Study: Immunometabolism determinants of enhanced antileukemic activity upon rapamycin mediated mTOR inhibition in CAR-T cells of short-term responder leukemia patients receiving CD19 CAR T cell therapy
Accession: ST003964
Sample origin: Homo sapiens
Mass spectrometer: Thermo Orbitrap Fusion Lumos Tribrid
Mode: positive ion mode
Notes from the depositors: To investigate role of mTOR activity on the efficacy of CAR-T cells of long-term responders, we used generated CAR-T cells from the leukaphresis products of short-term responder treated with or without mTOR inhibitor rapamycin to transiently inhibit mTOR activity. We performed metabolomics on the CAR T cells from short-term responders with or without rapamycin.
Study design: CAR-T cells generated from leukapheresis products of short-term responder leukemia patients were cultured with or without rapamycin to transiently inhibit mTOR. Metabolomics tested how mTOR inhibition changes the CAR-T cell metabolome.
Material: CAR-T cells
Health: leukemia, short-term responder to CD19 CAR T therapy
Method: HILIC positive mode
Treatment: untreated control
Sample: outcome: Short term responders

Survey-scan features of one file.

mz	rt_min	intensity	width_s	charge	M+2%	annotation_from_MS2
202.217	1.31	3.8e6	7	1	-
130.159	1.31	3.7e6	7	1	-
256.300	1.31	1.7e6	7	1	-
139.123	1.31	1.5e6	10	1	-	C8H15N2+
102.128	1.32	3.1e7	18	1	-	C6H16N+
705.589	1.32	6.4e6	6	1	10	SM 34:0;O2, C39H81N2O6P [M+H]+
83.060	1.33	2.3e6	68	1	-
136.062	1.34	3.5e6	12	1	-	Adenine, C5H5N5 [M+H]+
181.026	1.34	2.1e6	7	-	-
703.575	1.35	1.7e7	5	1	-
114.091	1.36	8.2e6	20	-	-	C6H12NO+
186.222	1.36	3.4e6	20	1	-	C12H28N+
125.107	1.37	5.5e6	10	-	-	C7H13N2+
124.087	1.37	2.9e6	25	1	-	C6H10N3+
103.131	1.38	1.5e6	4	-	-
136.062	1.51	3.4e6	2	-	-	Adenine, C5H5N5 [M+H]+
103.131	1.51	1.5e6	2	-	-
136.062	1.55	3.1e6	6	-	-	C5H6N5+
102.128	1.57	2.2e7	4	-	-	C6H16N+
122.096	1.59	7.7e6	5	1	-	C8H12N+
121.966	1.59	2.2e6	16	-	-
288.254	1.60	2.8e6	344	-	-	Lauryl diethanolamide, C16H33NO3 [M+H]+
144.982	1.62	7.0e7	15	1	44
103.955	1.62	2.0e6	15	-	-
136.062	1.66	3.2e6	5	-	-	Adenine, C5H5N5 [M+H]+
103.131	1.69	1.5e6	4	-	-
79.021	1.70	8.5e6	13	-	-
79.021	1.77	1.6e7	5	1	5
195.123	1.81	2.0e6	9	-	-
102.128	1.83	2.4e7	3	-	-	C6H16N+
125.107	1.84	3.8e6	3	-	-	C7H13N2+
136.062	1.84	3.2e6	6	-	-	C5H6N5+
151.096	1.84	1.7e6	6	1	-
226.180	1.85	2.8e6	6	1	-	C13H24NO2+
244.191	1.85	2.1e6	6	1	-	C13H26NO3+
123.055	1.88	7.9e7	6	1	-	Nicotinamide, C6H6N2O [M+H]+
136.062	1.93	2.9e6	4	-	-	C5H6N5+
124.087	1.98	2.5e6	30	-	-	C6H10N3+
103.131	2.07	2.0e6	5	-	-
103.131	2.14	1.9e6	5	-	-
121.966	2.15	1.5e6	6	-	-
122.096	2.20	4.8e6	60	-	-	C8H12N+
124.087	2.25	2.1e6	6	-	-
125.107	2.26	3.2e6	37	-	-	C7H13N2+
210.993	2.35	3.7e6	234	-	-
229.004	2.35	2.1e6	233	-	-
103.131	2.37	2.3e6	18	-	-
121.966	2.37	1.4e6	7	-	-
124.087	2.41	2.1e6	6	-	-
102.128	2.44	3.4e7	35	-	-	C6H16N+
252.020	2.44	1.0e7	235	-	-
136.062	2.46	2.5e6	18	-	-	C5H6N5+
192.159	2.52	1.4e7	17	1	-	Triisopropanolamine, C9H21NO3 [M+H]+
125.107	2.57	2.8e6	3	-	-	C7H13N2+
103.131	2.58	2.5e6	16	-	-
170.081	2.71	7.3e6	19	1	-	pyridoxine, C8H11NO3 [M+H]+
121.966	2.75	1.6e6	13	-	-
125.107	2.76	3.0e6	12	-	-	C7H13N2+
121.966	2.79	1.5e6	9	-	-
125.107	2.83	3.0e6	19	-	-	C7H13N2+
124.087	2.84	2.1e6	9	-	-
136.062	2.85	2.3e6	9	-	-	C5H6N5+
103.131	2.89	2.6e6	15	-	-
338.342	2.91	3.9e6	220	1	-	FA 22:1 amide, C22H43NO [M+H]+
121.966	2.96	1.5e6	7	-	-
124.087	2.98	2.3e6	15	-	-
103.955	3.00	1.4e6	49	-	-
103.131	3.01	2.7e6	7	-	-
83.060	3.01	2.2e6	87	-	-
103.131	3.07	2.6e6	6	-	-
102.128	3.16	4.0e7	4	-	-	C6H16N+
130.159	3.17	2.7e6	75	-	-
124.087	3.19	2.2e6	9	-	-
125.107	3.21	3.0e6	12	-	-	C7H13N2+
136.062	3.21	2.0e6	17	-	-	C5H6N5+
103.131	3.26	3.0e6	8	-	-
74.096	3.30	4.4e6	3	-	-
103.955	3.30	1.8e6	43	-	-
103.131	3.35	2.9e6	7	-	-
124.087	3.43	2.3e6	13	-	-
103.131	3.44	3.0e6	11	-	-
136.062	3.44	1.8e6	11	-	-	C5H6N5+
124.087	3.50	2.2e6	6	-	-
121.966	3.56	1.7e6	6	-	-
103.131	3.62	3.1e6	5	-	-
136.062	3.62	1.7e6	6	-	-	C5H6N5+
124.087	3.63	2.2e6	5	-	-
121.966	3.63	1.5e6	6	-	-
124.087	3.67	2.4e6	3	-	-
136.062	3.72	1.7e6	7	-	-	C5H6N5+
760.584	3.77	1.5e6	23	1	-	PC 34:1, C42H82NO8P [M+H]+
102.128	3.78	4.2e7	4	-	-	C6H16N+
124.087	3.79	2.3e6	10	-	-
136.062	3.92	1.6e6	17	-	-	C5H6N5+
74.096	3.93	6.0e6	3	-	-
102.128	3.95	4.3e7	3	-	-	C6H16N+
86.060	4.07	1.5e6	2	-	-	C4H8NO+
102.128	4.08	4.6e7	11	-	-	C6H16N+
125.107	4.08	3.1e6	35	-	-	C7H13N2+
121.966	4.08	2.0e6	5	-	-
103.131	4.16	3.3e6	4	-	-
125.107	4.17	3.1e6	61	-	-	C7H13N2+
124.087	4.17	2.4e6	23	-	-
103.131	4.18	3.1e6	13	-	-
86.060	4.20	1.8e6	8	-	-	C4H8NO+
86.060	4.24	2.1e6	5	-	-	C4H8NO+
130.159	4.25	1.9e6	12	-	-
124.087	4.27	2.2e6	4	-	-
74.096	4.28	8.2e6	2	-	-
103.131	4.32	3.2e6	7	-	-
86.060	4.33	2.0e6	6	-	-	C4H8NO+
83.060	4.34	2.1e6	20	-	-
122.096	4.36	4.7e6	109	-	-	C8H12N+
103.131	4.43	2.9e6	3	-	-
74.096	4.46	8.6e6	9	-	-
121.966	4.46	2.0e6	9	-	-
103.955	4.46	1.7e6	54	-	-
102.128	4.49	4.7e7	4	-	-	C6H16N+
86.060	4.52	2.2e6	13	-	-	C4H8NO+
127.087	4.52	1.6e6	11	-	-
121.966	4.53	1.6e6	4	-	-
124.087	4.56	2.3e6	7	-	-
103.131	4.62	3.4e6	6	-	-
124.087	4.69	2.3e6	6	-	-
74.096	4.70	1.0e7	11	-	-
86.060	4.70	2.2e6	9	-	-	C4H8NO+
124.087	4.76	2.1e6	4	-	-
130.159	4.76	1.8e6	16	-	-
103.131	4.77	3.4e6	11	-	-
121.966	4.80	1.6e6	4	-	-
74.096	4.81	1.0e7	7	-	-
86.060	4.92	2.1e6	11	-	-	C4H8NO+
102.128	4.93	5.1e7	3	-	-	C6H16N+
74.096	4.95	1.1e7	10	-	-
124.087	4.96	2.3e6	12	-	-
86.060	5.00	2.0e6	3	-	-	C4H8NO+
102.128	5.02	5.0e7	2	-	-	C6H16N+
86.060	5.04	1.9e6	8	-	-	C4H8NO+
102.128	5.05	5.4e7	5	1	-	C6H16N+
796.621	5.05	1.7e6	18	1	28
74.096	5.08	1.1e7	7	1	-
124.087	5.08	2.1e6	6	-	-
121.966	5.08	1.4e6	14	-	-
810.600	5.12	6.0e6	15	1	-	PC 38:4, C46H84NO8P [M+H]+
808.585	5.12	4.0e6	17	1	-
130.159	5.13	2.1e6	29	-	-
124.087	5.15	2.0e6	2	-	-
86.060	5.16	2.0e6	13	-	-	C4H8NO+
102.128	5.18	5.8e7	6	1	-	C6H16N+
102.128	5.20	5.5e7	3	-	-	C6H16N+
114.066	5.23	1.7e7	10	-	-
122.096	5.23	4.4e6	4	-	-	C8H12N+
124.087	5.24	2.3e6	11	-	-
74.096	5.26	1.2e7	11	-	-
768.590	5.26	2.6e6	15	1	-	PC O-36:4, C44H82NO7P [M+H]+
102.128	5.28	5.3e7	2	1	-	C6H16N+
130.159	5.28	2.0e6	5	-	-
122.096	5.32	4.5e6	4	-	-	C8H12N+
103.131	5.32	3.7e6	13	-	-
752.558	5.32	2.6e6	20	1	-
812.614	5.32	1.9e6	25	1	-
782.569	5.33	4.8e6	15	1	-
114.066	5.36	1.8e7	3	-	-
750.543	5.36	2.0e6	30	1	-	C43H77NO7P+
74.096	5.37	1.2e7	6	-	-
125.107	5.37	3.0e6	14	-	-	C7H13N2+
86.060	5.38	1.9e6	6	1	-	C4H8NO+
748.527	5.40	1.6e6	16	1	-
114.066	5.41	2.0e7	8	-	-
124.087	5.46	2.2e6	5	-	-
786.600	5.47	9.6e6	19	1	-	PC 36:2, C44H84NO8P [M+H]+
788.615	5.47	6.6e6	18	1	13	PC 36:1, C44H86NO8P [M+H]+
122.096	5.47	4.5e6	4	-	-	C8H12N+
724.528	5.47	3.9e6	17	1	-	C41H74NO7P [M+H]+
784.584	5.47	3.4e6	22	-	-
103.131	5.50	2.4e6	3	-	-
121.966	5.50	1.7e6	6	-	-
103.955	5.50	1.5e6	32	-	-
130.159	5.52	1.9e6	7	-	-
785.588	5.53	1.6e6	19	-	-
86.060	5.55	2.2e6	6	-	-	C4H8NO+
124.087	5.55	2.2e6	5	-	-
103.131	5.56	2.0e6	4	-	-
74.096	5.57	1.4e7	13	1	-
122.096	5.58	4.9e6	7	-	-	C8H12N+
144.982	5.60	5.6e7	127	-	-
146.980	5.60	2.6e7	127	-	-
124.087	5.60	2.2e6	3	-	-
121.966	5.60	1.8e6	7	-	-
103.955	5.60	1.6e6	17	-	-
86.060	5.60	2.0e6	4	-	-	C4H8NO+
746.606	5.61	3.8e6	19	1	-
83.060	5.61	2.3e6	103	-	-
124.087	5.64	2.2e6	3	-	-
102.128	5.65	1.9e7	13	-	-	C6H16N+
760.585	5.68	2.5e7	18	1	13	PC 34:1, C42H82NO8P [M+H]+
137.046	5.68	2.5e7	20	-	-
130.159	5.68	1.9e6	2	1	-
759.572	5.68	1.9e6	19	-	-
718.574	5.68	1.8e6	28	1	-	PC O-32:1, C40H80NO7P [M+H]+
